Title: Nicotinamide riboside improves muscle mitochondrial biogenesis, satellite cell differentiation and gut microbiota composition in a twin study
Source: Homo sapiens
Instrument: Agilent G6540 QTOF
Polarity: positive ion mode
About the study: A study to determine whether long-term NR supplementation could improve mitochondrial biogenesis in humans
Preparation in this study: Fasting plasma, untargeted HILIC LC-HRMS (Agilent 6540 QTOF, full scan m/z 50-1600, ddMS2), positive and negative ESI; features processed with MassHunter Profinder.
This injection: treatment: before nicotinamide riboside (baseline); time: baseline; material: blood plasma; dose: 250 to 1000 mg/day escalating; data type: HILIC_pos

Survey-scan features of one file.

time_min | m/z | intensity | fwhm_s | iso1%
11.86 | 149.023 | 6.1e2 | 2 | -
11.86 | 298.246 | 3.8e2 | 9 | -
11.87 | 199.129 | 1.1e3 | 51 | -
11.87 | 257.223 | 8.7e2 | 16 | -
11.87 | 170.154 | 5.6e2 | 9 | -
11.87 | 356.078 | 5.6e2 | 17 | -
11.87 | 313.329 | 5.4e2 | 30 | -
11.87 | 645.496 | 5.1e2 | 19 | -
11.87 | 225.196 | 4.4e2 | 6 | -
11.87 | 394.313 | 3.8e2 | 3 | -
11.88 | 258.208 | 6.5e2 | 4 | -
11.88 | 235.132 | 5.5e2 | 9 | -
11.88 | 208.134 | 5.2e2 | 26 | -
11.90 | 234.097 | 6.6e2 | 26 | -
11.90 | 369.347 | 4.2e2 | 14 | -
11.91 | 365.346 | 7.4e2 | 10 | -
11.91 | 152.117 | 6.6e2 | 23 | -
11.91 | 440.380 | 5.5e2 | 4 | -
11.91 | 240.196 | 5.2e2 | 8 | -
11.91 | 210.161 | 4.6e2 | 7 | -
11.92 | 378.326 | 1.0e3 | 31 | -
11.92 | 352.321 | 6.0e2 | 6 | -
11.92 | 198.182 | 4.1e2 | 7 | -
11.92 | 572.467 | 3.8e2 | 6 | -
11.93 | 289.292 | 7.2e2 | 27 | -
11.93 | 147.056 | 4.9e2 | 8 | -
11.93 | 344.231 | 4.2e2 | 4 | -
11.94 | 410.348 | 6.5e2 | 6 | -
11.94 | 312.160 | 5.7e2 | 18 | -
11.94 | 211.167 | 5.1e2 | 4 | -
11.94 | 496.338 | 4.0e2 | 4 | -
11.95 | 235.133 | 6.6e2 | 2 | -
11.95 | 167.120 | 4.7e2 | 4 | -
11.95 | 225.126 | 4.7e2 | 3 | -
11.95 | 127.086 | 4.6e2 | 16 | -
11.95 | 349.294 | 3.8e2 | 37 | -
11.96 | 322.287 | 8.9e2 | 6 | -
11.96 | 133.077 | 7.5e2 | 13 | -
11.96 | 144.137 | 4.6e2 | 6 | -
11.96 | 166.121 | 4.0e2 | 15 | -
11.97 | 352.314 | 8.8e2 | 5 | -
11.97 | 193.157 | 6.5e2 | 10 | -
11.97 | 508.546 | 5.9e2 | 12 | -
11.98 | 716.547 | 4.4e2 | 18 | -
11.98 | 124.039 | 4.1e2 | 26 | -
11.98 | 157.170 | 4.0e2 | 5 | -
11.99 | 140.125 | 4.4e2 | 7 | -
11.99 | 379.322 | 4.3e2 | 9 | -
11.99 | 256.177 | 4.2e2 | 6 | -
11.99 | 419.315 | 3.8e2 | 9 | -
12.00 | 309.298 | 8.6e2 | 16 | -
12.00 | 396.353 | 5.6e2 | 16 | -
12.00 | 318.030 | 4.9e2 | 5 | -
12.00 | 211.172 | 4.8e2 | 6 | -
12.00 | 732.545 | 4.2e2 | 7 | -
12.01 | 256.228 | 5.6e2 | 7 | -
12.01 | 484.406 | 4.5e2 | 15 | -
12.02 | 282.279 | 1.2e3 | 40 | -
12.02 | 337.326 | 8.4e2 | 42 | -
12.02 | 226.122 | 6.3e2 | 32 | -
12.03 | 322.284 | 9.0e2 | 12 | -
12.03 | 141.101 | 6.7e2 | 7 | -
12.03 | 711.210 | 4.9e2 | 14 | -
12.04 | 440.384 | 8.2e2 | 9 | -
12.04 | 227.208 | 4.2e2 | 5 | -
12.04 | 453.344 | 4.2e2 | 6 | -
12.04 | 146.061 | 3.8e2 | 9 | -
12.05 | 422.347 | 6.4e2 | 15 | -
12.05 | 223.216 | 5.4e2 | 13 | -
12.05 | 211.144 | 5.0e2 | 5 | -
12.05 | 169.131 | 4.9e2 | 6 | -
12.05 | 272.224 | 4.0e2 | 12 | -
12.05 | 169.090 | 3.7e2 | 4 | -
12.06 | 408.332 | 6.3e2 | 7 | -
12.06 | 356.317 | 5.1e2 | 10 | -
12.06 | 256.172 | 4.1e2 | 5 | -
12.06 | 542.435 | 4.0e2 | 13 | -
12.06 | 128.107 | 3.9e2 | 5 | -
12.07 | 262.253 | 8.7e2 | 11 | -
12.07 | 107.070 | 5.1e2 | 4 | -
12.07 | 167.117 | 4.9e2 | 7 | -
12.08 | 351.330 | 1.0e3 | 5 | -
12.08 | 484.398 | 4.6e2 | 4 | -
12.08 | 466.369 | 4.0e2 | 5 | -
12.09 | 213.143 | 7.3e2 | 16 | -
12.09 | 185.165 | 5.9e2 | 5 | -
12.09 | 209.166 | 4.8e2 | 5 | -
12.09 | 341.358 | 4.0e2 | 2 | -
12.10 | 277.199 | 9.4e2 | 46 | -
12.10 | 290.287 | 5.8e2 | 6 | -
12.10 | 126.109 | 5.5e2 | 10 | -
12.10 | 198.184 | 5.3e2 | 10 | -
12.10 | 174.128 | 5.1e2 | 12 | -
12.10 | 394.315 | 4.6e2 | 6 | -
12.10 | 313.328 | 4.6e2 | 25 | -
12.10 | 294.207 | 4.3e2 | 9 | -
12.11 | 421.353 | 4.2e2 | 14 | -
12.12 | 89.060 | 6.1e2 | 6 | -
12.12 | 157.170 | 5.0e2 | 11 | -
12.12 | 294.252 | 4.5e2 | 7 | -
